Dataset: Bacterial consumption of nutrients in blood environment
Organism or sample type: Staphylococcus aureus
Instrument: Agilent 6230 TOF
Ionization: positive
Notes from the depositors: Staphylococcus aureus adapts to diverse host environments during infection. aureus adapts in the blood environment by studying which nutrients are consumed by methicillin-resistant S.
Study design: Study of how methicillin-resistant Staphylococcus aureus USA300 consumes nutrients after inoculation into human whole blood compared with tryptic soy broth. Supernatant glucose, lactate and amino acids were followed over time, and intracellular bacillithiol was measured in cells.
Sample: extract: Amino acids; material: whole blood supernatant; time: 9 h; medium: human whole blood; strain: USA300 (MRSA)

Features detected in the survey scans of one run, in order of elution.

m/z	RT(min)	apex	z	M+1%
142.068	21.07	9.7e3	-	-
250.177	21.07	6.8e3	-	-
172.089	21.09	1.1e4	-	-
323.164	21.09	8.3e3	-	-
325.162	21.09	7.5e3	-	-
192.079	21.11	1.1e4	-	-
142.071	21.11	1.0e4	-	-
189.064	21.11	7.0e3	-	-
280.162	21.12	1.1e4	-	-
254.114	21.12	1.0e4	-	-
273.082	21.12	8.8e3	-	-
218.147	21.12	8.4e3	-	-
362.980	21.12	7.3e3	-	-
175.031	21.12	7.1e3	-	-
112.553	21.14	1.4e4	-	-
232.151	21.14	8.9e3	-	-
329.158	21.14	7.8e3	-	-
295.207	21.16	2.1e4	-	-
254.118	21.16	9.0e3	-	-
281.137	21.17	1.3e4	-	-
263.091	21.19	2.0e4	-	-
200.006	21.19	1.5e4	-	-
232.102	21.19	1.5e4	-	-
323.157	21.19	1.0e4	-	-
278.144	21.19	1.0e4	-	-
266.108	21.19	8.0e3	-	-
233.080	21.21	1.4e4	-	-
262.095	21.21	1.2e4	-	-
209.184	21.21	7.6e3	-	-
294.012	21.21	7.4e3	-	-
154.073	21.21	7.3e3	-	-
171.089	21.22	1.7e4	-	-
325.157	21.22	7.8e3	-	-
216.087	21.22	7.8e3	-	-
252.991	21.22	7.0e3	-	-
280.159	21.24	1.1e4	-	-
272.100	21.24	1.1e4	-	-
266.111	21.24	7.3e3	-	-
142.071	21.26	9.7e3	-	-
192.079	21.27	1.1e4	-	-
199.083	21.29	9.2e3	-	-
305.120	21.31	1.1e4	-	-
179.541	21.31	9.8e3	-	-
235.109	21.32	1.3e4	-	-
315.024	21.32	8.3e3	-	-
399.243	21.32	7.3e3	-	-
195.097	21.34	3.4e4	-	-
127.045	21.36	3.6e4	-	-
273.085	21.36	8.9e3	-	-
276.094	21.36	7.8e3	-	-
175.054	21.36	6.9e3	-	-
268.125	21.37	9.7e3	-	-
325.163	21.37	8.7e3	-	-
352.954	21.37	8.2e3	-	-
104.060	21.37	8.0e3	-	-
264.108	21.37	7.3e3	-	-
229.120	21.39	2.1e4	-	-
203.062	21.39	2.0e4	-	-
246.123	21.39	1.4e4	-	-
212.105	21.39	8.5e3	-	-
351.171	21.39	6.8e3	-	-
262.097	21.42	1.3e4	-	-
115.552	21.42	8.3e3	-	-
219.138	21.42	8.1e3	-	-
302.971	21.44	9.0e3	-	-
322.183	21.45	1.7e4	-	-
235.113	21.45	1.4e4	-	-
399.239	21.45	7.8e3	-	-
783.496	21.45	6.7e3	-	-
84.994	21.47	1.4e4	-	-
248.089	21.47	1.3e4	-	-
296.157	21.47	9.6e3	-	-
279.121	21.49	1.4e4	-	-
268.129	21.49	8.0e3	-	-
280.161	21.50	1.0e4	-	-
216.088	21.50	8.2e3	-	-
263.092	21.52	1.8e4	-	-
189.065	21.52	7.5e3	-	-
176.041	21.52	7.3e3	-	-
520.344	21.52	7.2e3	-	-
249.107	21.54	2.2e4	-	-
293.133	21.55	2.7e4	-	-
234.114	21.55	1.4e4	-	-
240.127	21.57	9.7e3	-	-
325.162	21.57	8.0e3	-	-
322.188	21.59	1.9e4	-	-
199.128	21.59	9.9e3	-	-
113.050	21.60	7.8e3	-	-
246.066	21.64	2.1e4	-	-
270.113	21.64	1.5e4	-	-
223.102	21.65	2.2e4	-	-
297.152	21.65	1.2e4	-	-
113.046	21.65	9.2e3	-	-
323.161	21.65	9.2e3	-	-
233.079	21.67	1.4e4	-	-
287.092	21.67	1.2e4	-	-
236.113	21.67	9.9e3	-	-
154.073	21.67	7.6e3	-	-
189.062	21.69	7.9e3	-	-
279.122	21.70	1.3e4	-	-
